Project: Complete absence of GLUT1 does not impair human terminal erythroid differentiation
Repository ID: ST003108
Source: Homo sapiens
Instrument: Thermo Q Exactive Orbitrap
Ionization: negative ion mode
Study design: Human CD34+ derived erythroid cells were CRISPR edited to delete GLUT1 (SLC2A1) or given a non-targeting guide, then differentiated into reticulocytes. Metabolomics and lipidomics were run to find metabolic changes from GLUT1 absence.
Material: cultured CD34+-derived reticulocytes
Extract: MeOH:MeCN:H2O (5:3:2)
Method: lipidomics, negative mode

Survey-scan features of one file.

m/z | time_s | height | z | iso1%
257.140 | 84 | 1.1e4 | - | -
259.022 | 84 | 1.0e4 | - | -
258.901 | 84 | 9.0e3 | - | -
497.168 | 85 | 1.8e5 | 1 | 27
697.178 | 85 | 5.9e4 | - | -
227.022 | 85 | 3.3e4 | - | -
236.992 | 85 | 2.7e4 | - | -
243.953 | 85 | 2.5e4 | - | -
241.039 | 85 | 2.4e4 | - | -
395.243 | 85 | 1.7e4 | - | -
371.244 | 85 | 1.6e4 | - | -
299.027 | 85 | 1.6e4 | - | -
146.024 | 85 | 1.5e4 | - | -
1176.180 | 85 | 1.5e4 | - | -
219.875 | 85 | 1.3e4 | - | -
192.981 | 85 | 1.3e4 | - | -
810.529 | 85 | 1.3e4 | - | -
366.265 | 85 | 1.1e4 | - | -
969.189 | 85 | 1.1e4 | - | -
306.077 | 85 | 7.7e4 | - | -
846.422 | 85 | 4.8e4 | 1 | 60
417.192 | 85 | 3.4e4 | - | -
190.985 | 85 | 2.4e4 | - | -
249.078 | 85 | 2.3e4 | - | -
203.074 | 85 | 2.2e4 | - | -
453.169 | 85 | 1.9e4 | - | -
187.133 | 85 | 1.5e4 | - | -
270.252 | 85 | 1.5e4 | - | -
225.926 | 85 | 1.3e4 | - | -
211.919 | 85 | 1.3e4 | - | -
282.252 | 85 | 1.2e4 | - | -
271.192 | 85 | 1.2e4 | - | -
165.018 | 85 | 1.1e4 | - | -
595.121 | 85 | 9.2e3 | - | -
153.055 | 85 | 8.5e3 | - | -
461.255 | 86 | 4.1e4 | - | -
346.975 | 86 | 2.9e4 | - | -
539.338 | 86 | 2.4e4 | - | -
187.009 | 86 | 1.7e4 | - | -
195.077 | 86 | 1.2e4 | - | -
895.155 | 86 | 1.0e4 | - | -
253.181 | 86 | 3.1e4 | - | -
249.186 | 86 | 3.0e4 | - | -
199.079 | 86 | 2.6e4 | - | -
168.002 | 86 | 2.4e4 | - | -
219.977 | 86 | 1.9e4 | - | -
697.392 | 86 | 1.8e4 | - | -
204.026 | 86 | 1.4e4 | - | -
269.176 | 86 | 8.8e3 | - | -
471.260 | 87 | 6.0e4 | 1 | 27
474.235 | 87 | 4.0e4 | - | -
248.165 | 87 | 2.7e4 | - | -
367.176 | 87 | 2.2e4 | - | -
372.166 | 87 | 1.5e4 | - | -
247.892 | 87 | 1.5e4 | - | -
367.213 | 87 | 1.1e5 | 1 | 23
279.233 | 87 | 3.3e4 | - | -
323.187 | 87 | 3.2e4 | - | -
171.019 | 87 | 2.6e4 | - | -
319.192 | 87 | 2.4e4 | - | -
593.241 | 87 | 1.8e4 | - | -
298.046 | 87 | 1.5e4 | - | -
216.880 | 87 | 1.5e4 | - | -
1178.178 | 87 | 1.1e4 | - | -
310.174 | 88 | 4.0e4 | - | -
208.950 | 88 | 3.4e4 | - | -
143.990 | 88 | 1.7e4 | - | -
335.223 | 88 | 1.7e4 | - | -
141.055 | 88 | 1.2e4 | - | -
378.242 | 88 | 3.2e4 | - | -
228.979 | 88 | 3.2e4 | - | -
186.157 | 88 | 3.2e4 | - | -
257.212 | 88 | 2.0e4 | - | -
172.105 | 88 | 1.6e4 | - | -
159.066 | 88 | 1.5e4 | - | -
207.878 | 88 | 1.3e4 | - | -
327.218 | 88 | 1.3e4 | - | -
241.108 | 88 | 1.2e4 | - | -
1158.169 | 88 | 1.2e4 | - | -
341.179 | 88 | 1.1e4 | - | -
167.090 | 88 | 1.1e4 | - | -
191.983 | 88 | 9.3e4 | - | -
240.969 | 88 | 3.5e4 | - | -
253.217 | 88 | 3.1e4 | - | -
216.853 | 88 | 1.5e4 | - | -
381.165 | 89 | 8.8e4 | - | -
166.993 | 89 | 3.3e4 | - | -
145.086 | 89 | 2.1e4 | - | -
143.045 | 90 | 2.0e5 | - | -
397.139 | 90 | 2.0e5 | - | -
311.223 | 90 | 1.8e5 | 1 | 28
159.975 | 90 | 1.7e5 | - | -
221.154 | 90 | 1.1e5 | - | -
150.066 | 90 | 9.5e4 | - | -
156.980 | 90 | 8.5e4 | - | -
144.865 | 90 | 8.4e4 | - | -
138.055 | 90 | 7.6e4 | - | -
148.076 | 90 | 5.3e4 | - | -
259.135 | 91 | 1.9e5 | - | -
220.147 | 91 | 1.6e5 | - | -
383.195 | 91 | 1.4e5 | - | -
241.181 | 91 | 1.2e5 | - | -
128.034 | 91 | 1.2e5 | - | -
200.858 | 91 | 1.1e5 | - | -
194.905 | 91 | 1.0e5 | - | -
235.978 | 91 | 8.9e4 | - | -
173.117 | 91 | 7.7e4 | - | -
160.934 | 91 | 7.1e4 | - | -
143.070 | 92 | 1.1e5 | - | -
345.168 | 92 | 9.9e4 | - | -
255.088 | 92 | 5.7e4 | - | -
311.089 | 92 | 5.3e4 | - | -
191.107 | 92 | 5.0e4 | - | -
257.176 | 92 | 4.8e4 | - | -
172.097 | 92 | 4.0e4 | - | -
215.009 | 92 | 3.3e4 | - | -
224.129 | 92 | 2.9e4 | - | -
157.050 | 92 | 2.3e4 | - | -
154.050 | 92 | 2.2e4 | - | -
153.091 | 92 | 1.7e4 | - | -
132.055 | 93 | 2.0e4 | - | -
183.138 | 94 | 5.8e4 | - | -
511.182 | 94 | 2.5e4 | - | -
194.093 | 94 | 1.5e4 | - | -
225.160 | 94 | 1.2e4 | - | -
140.082 | 94 | 1.2e4 | - | -
267.114 | 94 | 1.0e5 | - | -
439.318 | 94 | 5.3e4 | - | -
253.181 | 94 | 3.0e4 | - | -
338.989 | 94 | 2.8e4 | - | -
148.051 | 94 | 2.1e4 | - | -
219.175 | 94 | 2.0e4 | - | -
221.066 | 94 | 1.9e4 | - | -
237.973 | 94 | 1.7e4 | - | -
237.950 | 94 | 1.2e4 | - | -
393.963 | 94 | 1.1e4 | - | -
263.165 | 94 | 4.5e4 | - | -
202.029 | 94 | 3.4e4 | - | -
285.207 | 94 | 2.4e4 | - | -
299.186 | 94 | 1.0e4 | - | -
793.380 | 95 | 2.8e4 | - | -
289.181 | 95 | 1.5e4 | - | -
1115.211 | 95 | 1.4e4 | - | -
145.061 | 95 | 1.4e4 | - | -
240.870 | 95 | 1.4e4 | - | -
241.108 | 95 | 1.3e4 | - | -
164.894 | 95 | 1.3e4 | - | -
182.093 | 95 | 1.2e4 | - | -
422.268 | 95 | 6.1e4 | 1 | 26
299.222 | 95 | 3.1e4 | - | -
134.046 | 95 | 2.2e4 | - | -
159.893 | 95 | 2.2e4 | - | -
215.165 | 95 | 1.8e4 | - | -
161.071 | 95 | 1.6e4 | - | -
337.202 | 95 | 1.6e4 | - | -
139.050 | 95 | 1.4e4 | - | -
297.207 | 95 | 1.3e4 | - | -
258.901 | 95 | 1.1e4 | - | -
266.184 | 95 | 1.1e4 | - | -
218.999 | 95 | 1.1e4 | - | -
202.903 | 95 | 9.9e3 | - | -
253.142 | 96 | 5.4e4 | - | -
220.995 | 96 | 3.5e4 | - | -
373.045 | 96 | 2.0e4 | - | -
163.060 | 96 | 1.7e4 | - | -
242.184 | 96 | 1.5e4 | - | -
176.858 | 96 | 1.3e4 | - | -
320.223 | 96 | 9.3e4 | - | -
325.119 | 96 | 6.2e4 | - | -
271.192 | 96 | 3.3e4 | - | -
417.073 | 96 | 2.5e4 | - | -
238.913 | 96 | 2.3e4 | - | -
497.291 | 97 | 3.5e4 | - | -
195.138 | 97 | 3.2e4 | - | -
211.145 | 97 | 2.1e4 | - | -
214.144 | 97 | 1.6e4 | - | -
151.039 | 97 | 1.4e4 | - | -
269.176 | 97 | 1.3e4 | - | -
220.109 | 97 | 1.3e4 | - | -
267.171 | 97 | 1.2e4 | - | -
866.539 | 97 | 1.1e5 | 1 | 48
513.307 | 97 | 3.8e4 | - | -
127.086 | 97 | 3.8e4 | - | -
277.215 | 97 | 2.8e4 | - | -
341.151 | 97 | 2.7e4 | - | -
153.055 | 97 | 1.4e4 | - | -
309.153 | 98 | 5.2e4 | - | -
295.137 | 98 | 3.8e4 | - | -
593.241 | 98 | 2.9e4 | 1 | 43
169.122 | 98 | 2.4e4 | - | -
229.180 | 98 | 2.3e4 | - | -
178.858 | 98 | 2.1e4 | - | -
237.131 | 98 | 2.0e4 | - | -
393.228 | 98 | 1.9e4 | - | -
149.060 | 98 | 1.9e4 | - | -
191.082 | 98 | 1.5e4 | - | -
242.005 | 98 | 1.4e4 | - | -
201.149 | 98 | 1.2e4 | - | -
207.878 | 98 | 1.1e4 | - | -
167.143 | 98 | 1.1e4 | - | -
